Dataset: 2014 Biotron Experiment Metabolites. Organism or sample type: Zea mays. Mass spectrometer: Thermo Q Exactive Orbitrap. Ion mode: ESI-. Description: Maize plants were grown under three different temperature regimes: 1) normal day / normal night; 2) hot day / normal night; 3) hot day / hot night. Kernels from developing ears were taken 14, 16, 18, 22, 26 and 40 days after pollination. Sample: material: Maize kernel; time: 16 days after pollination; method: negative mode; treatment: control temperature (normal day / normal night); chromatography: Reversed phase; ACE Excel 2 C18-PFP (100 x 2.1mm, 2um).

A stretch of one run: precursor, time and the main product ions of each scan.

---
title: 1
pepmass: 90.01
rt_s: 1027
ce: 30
mz_values: [50.0029, 62.0030, 64.0061, 64.0185, 90.0092]
intensity_values: [2, 2, 1, 2, 100]

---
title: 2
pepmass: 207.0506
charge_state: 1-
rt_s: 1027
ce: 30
mz_values: [59.0130, 73.0287, 161.0459, 164.8560, 179.9833, 181.0519]
intensity_values: [17, 16, 100, 11, 14, 15]

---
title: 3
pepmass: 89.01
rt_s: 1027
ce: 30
mz_values: [50.0026, 62.0030, 77.9978]
intensity_values: [8, 100, 13]

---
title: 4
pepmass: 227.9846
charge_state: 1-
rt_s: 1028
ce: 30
mz_values: [54.9567, 97.9140, 113.9933, 161.9936, 166.1076, 179.9839, 185.1937, 207.9802, 208.9841, 227.9854]
intensity_values: [12, 12, 12, 86, 12, 100, 14, 54, 15, 70]

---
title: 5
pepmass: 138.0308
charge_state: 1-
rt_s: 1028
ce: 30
mz_values: [64.0058, 65.0136, 85.0289, 89.0142, 90.0092, 98.0356, 99.9257, 113.0144, 114.0097, 115.9205]
intensity_values: [7, 16, 4, 29, 6, 8, 27, 35, 100, 5]

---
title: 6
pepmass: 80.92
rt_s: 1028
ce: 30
mz_values: [80.0011, 80.9163, 81.0452]
intensity_values: [3, 100, 2]

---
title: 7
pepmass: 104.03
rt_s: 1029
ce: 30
mz_values: [50.0028, 59.0130, 64.0061, 64.0186, 65.0138, 76.0060, 77.0139, 78.0219, 90.0094]
intensity_values: [26, 11, 64, 8, 100, 42, 47, 87, 5]

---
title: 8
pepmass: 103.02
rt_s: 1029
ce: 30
mz_values: [50.0028, 59.0131, 64.0058, 76.0061, 77.0141, 88.0065, 89.0432, 99.9254, 103.0173]
intensity_values: [25, 18, 26, 44, 16, 4, 2, 3, 100]

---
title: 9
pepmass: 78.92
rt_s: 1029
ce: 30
mz_values: [64.0060, 77.0140, 78.9185]
intensity_values: [8, 3, 100]

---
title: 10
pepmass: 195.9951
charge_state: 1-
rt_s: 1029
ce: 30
mz_values: [53.0738, 130.0407, 168.0445, 169.0521, 189.1847]
intensity_values: [57, 89, 58, 100, 59]

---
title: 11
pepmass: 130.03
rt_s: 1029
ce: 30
mz_values: [65.0138, 65.9979, 66.0091, 77.0140, 89.0140, 90.0093, 102.0219, 103.0175, 103.0297, 104.0254, 130.0287]
intensity_values: [100, 6, 7, 15, 82, 12, 4, 59, 11, 23, 59]

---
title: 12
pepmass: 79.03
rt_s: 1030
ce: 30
mz_values: [64.0060, 77.0139, 79.0297]
intensity_values: [41, 12, 100]

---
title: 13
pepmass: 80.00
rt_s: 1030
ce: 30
mz_values: [51.0490, 64.0060, 73.9174, 77.0140, 80.0009]
intensity_values: [2, 48, 2, 13, 100]

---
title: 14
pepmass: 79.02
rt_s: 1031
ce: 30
mz_values: [64.0060, 77.0140, 79.0171]
intensity_values: [100, 32, 39]

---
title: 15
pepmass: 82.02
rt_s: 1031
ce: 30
mz_values: [65.0137, 65.9976, 82.0166]
intensity_values: [11, 16, 100]

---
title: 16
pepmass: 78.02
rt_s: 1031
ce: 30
mz_values: [59.9846, 64.0060, 78.0219]
intensity_values: [6, 100, 7]

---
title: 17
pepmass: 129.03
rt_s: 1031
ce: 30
mz_values: [58.0289, 65.0138, 89.0140, 90.0093, 101.0138, 102.0222, 103.0175, 108.9904, 129.0332]
intensity_values: [35, 83, 72, 14, 8, 50, 100, 28, 87]

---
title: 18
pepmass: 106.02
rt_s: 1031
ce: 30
mz_values: [50.0028, 64.0058, 64.0185, 65.0138, 65.9979, 66.0090, 77.0139, 78.0218, 79.0297, 80.0011, 87.9249, 103.9195, 106.0172]
intensity_values: [6, 22, 33, 100, 40, 16, 7, 19, 89, 5, 5, 5, 15]

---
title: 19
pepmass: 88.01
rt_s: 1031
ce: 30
mz_values: [54.3715, 62.0030, 73.7683, 77.9981, 80.5373, 82.5298, 88.0062]
intensity_values: [1, 26, 2, 2, 1, 2, 100]

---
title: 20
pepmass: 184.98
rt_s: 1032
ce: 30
mz_values: [118.9928, 157.0517]
intensity_values: [100, 5]

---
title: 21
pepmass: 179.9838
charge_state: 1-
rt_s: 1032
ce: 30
mz_values: [59.0130, 71.0131, 101.0239, 113.9925, 126.0094, 179.9840]
intensity_values: [17, 17, 10, 48, 11, 100]

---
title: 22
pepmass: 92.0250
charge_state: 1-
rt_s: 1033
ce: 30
mz_values: [65.0138, 92.0251]
intensity_values: [100, 23]

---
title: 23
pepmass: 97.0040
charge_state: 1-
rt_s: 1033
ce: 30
mz_values: [68.0133, 69.0088, 69.0338, 97.0039]
intensity_values: [5, 22, 4, 100]

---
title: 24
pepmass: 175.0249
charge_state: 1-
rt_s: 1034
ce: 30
mz_values: [59.0126, 74.9891, 77.1100, 81.9186, 87.0078, 101.1275, 115.0037, 171.8316]
intensity_values: [46, 51, 51, 45, 77, 53, 100, 55]

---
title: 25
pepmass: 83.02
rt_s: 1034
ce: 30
mz_values: [55.0184, 68.8843, 70.0036]
intensity_values: [91, 100, 84]

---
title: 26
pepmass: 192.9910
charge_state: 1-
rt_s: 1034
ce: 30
mz_values: [52.1262, 59.9557, 65.7532, 67.4806, 100.0650, 105.3747, 136.4711, 192.9901]
intensity_values: [12, 10, 12, 12, 14, 12, 12, 100]

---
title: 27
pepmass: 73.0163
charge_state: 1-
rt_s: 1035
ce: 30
mz_values: [56.5148, 60.4855, 64.3640, 65.1825, 73.0160]
intensity_values: [49, 49, 41, 45, 100]

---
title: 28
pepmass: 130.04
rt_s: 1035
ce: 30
mz_values: [65.0138, 65.9977, 77.0137, 89.0141, 90.0093, 99.1286, 103.0175, 104.0255, 130.0413]
intensity_values: [67, 4, 6, 54, 4, 4, 33, 18, 100]

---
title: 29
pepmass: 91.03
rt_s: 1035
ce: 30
mz_values: [64.0060, 64.0186, 65.0138, 91.0298]
intensity_values: [4, 7, 100, 13]

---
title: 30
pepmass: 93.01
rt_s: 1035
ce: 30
mz_values: [65.0139, 65.9978, 66.0172, 93.0090]
intensity_values: [100, 6, 7, 23]

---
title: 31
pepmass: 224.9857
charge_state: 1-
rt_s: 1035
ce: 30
mz_values: [56.8762, 84.9138, 149.1491, 158.9937]
intensity_values: [10, 10, 11, 100]

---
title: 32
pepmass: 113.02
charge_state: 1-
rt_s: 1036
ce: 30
mz_values: [57.0335, 58.0288, 68.9948, 82.0165, 85.0288, 86.0243]
intensity_values: [23, 21, 79, 24, 100, 18]

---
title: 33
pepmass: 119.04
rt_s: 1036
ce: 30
mz_values: [50.0027, 65.0138, 65.9979, 66.0089, 67.0293, 77.0140, 91.0297, 92.0139, 92.0247, 93.0089, 93.0201, 104.0252, 119.0362]
intensity_values: [30, 82, 10, 10, 12, 84, 100, 47, 59, 34, 9, 16, 47]

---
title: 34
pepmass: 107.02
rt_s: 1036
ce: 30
mz_values: [64.0058, 64.0186, 65.0137, 65.9978, 79.0294, 80.0137, 81.0089, 101.0081, 103.9198]
intensity_values: [20, 9, 69, 100, 20, 6, 7, 6, 8]

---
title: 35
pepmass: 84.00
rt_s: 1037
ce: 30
mz_values: [64.2367, 74.9177, 79.2819]
intensity_values: [100, 93, 85]

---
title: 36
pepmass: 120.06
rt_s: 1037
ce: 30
mz_values: [50.0029, 52.0183, 65.0138, 65.9978, 66.0092, 77.0140, 92.0139, 92.0249, 93.0093, 93.0205, 104.0253, 106.0047, 120.0569]
intensity_values: [22, 8, 76, 34, 11, 100, 17, 21, 35, 17, 11, 15, 60]

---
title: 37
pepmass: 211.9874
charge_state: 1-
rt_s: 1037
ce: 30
mz_values: [121.3182, 140.8237, 150.0118, 173.6704]
intensity_values: [92, 100, 89, 86]

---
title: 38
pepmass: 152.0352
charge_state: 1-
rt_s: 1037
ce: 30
mz_values: [78.1033, 81.3827, 82.6296, 108.9494]
intensity_values: [61, 60, 61, 100]

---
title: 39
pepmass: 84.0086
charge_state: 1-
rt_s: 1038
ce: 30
mz_values: [50.4054]
intensity_values: [100]

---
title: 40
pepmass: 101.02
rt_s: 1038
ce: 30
mz_values: [73.0288, 74.0033]
intensity_values: [100, 16]
